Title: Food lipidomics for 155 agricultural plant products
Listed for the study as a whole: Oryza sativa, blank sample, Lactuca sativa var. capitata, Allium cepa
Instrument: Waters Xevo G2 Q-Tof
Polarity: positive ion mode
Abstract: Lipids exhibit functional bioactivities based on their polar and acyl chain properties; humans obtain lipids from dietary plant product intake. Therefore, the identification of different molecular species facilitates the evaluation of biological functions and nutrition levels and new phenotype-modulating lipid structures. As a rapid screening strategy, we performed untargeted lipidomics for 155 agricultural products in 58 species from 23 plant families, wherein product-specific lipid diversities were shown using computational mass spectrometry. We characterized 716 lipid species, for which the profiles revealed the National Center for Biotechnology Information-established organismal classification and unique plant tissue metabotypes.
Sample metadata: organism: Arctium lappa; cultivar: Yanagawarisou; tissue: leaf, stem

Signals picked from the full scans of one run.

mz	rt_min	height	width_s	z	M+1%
535.414	8.22	2.8e2	8	-	-
714.502	8.23	1.3e3	26	-	-
1050.902	8.23	1.1e3	5	-	-
916.813	8.23	1.1e3	8	-	-
1051.919	8.23	9.1e2	7	-	-
902.808	8.23	4.7e2	6	-	-
756.559	8.23	3.8e2	6	-	-
758.576	8.24	6.0e2	7	-	-
732.641	8.24	3.4e2	4	-	-
901.787	8.27	6.8e2	6	-	-
834.745	8.27	6.4e2	6	1	61
1037.877	8.27	5.4e2	5	-	-
1391.230	8.27	5.2e2	5	-	-
895.541	8.27	4.6e2	5	-	-
691.515	8.27	4.6e2	8	-	-
903.730	8.27	4.0e2	4	-	-
688.485	8.27	3.6e2	6	-	-
927.806	8.27	3.4e2	4	-	-
940.824	8.29	1.4e3	9	-	-
708.656	8.29	9.1e2	7	-	-
111.093	8.29	5.0e2	7	-	-
746.681	8.29	4.9e2	7	-	-
780.549	8.29	2.9e2	7	-	-
746.585	8.29	2.8e2	5	-	-
939.811	8.30	1.2e3	4	-	-
834.754	8.30	6.5e2	7	-	-
747.669	8.30	4.8e2	5	-	-
712.514	8.30	4.8e2	6	-	-
1015.882	8.30	4.0e2	4	-	-
535.503	8.30	3.7e2	5	-	-
535.436	8.30	3.7e2	5	-	-
1050.943	8.30	9.2e2	3	-	-
797.738	8.30	7.4e2	3	-	-
894.547	8.30	5.0e2	2	-	-
1036.852	8.30	4.6e2	7	-	-
795.511	8.30	4.4e2	6	-	-
702.609	8.30	4.1e2	7	-	-
759.563	8.30	4.0e2	4	-	-
575.509	8.30	3.6e2	5	-	-
767.673	8.30	3.2e2	2	-	-
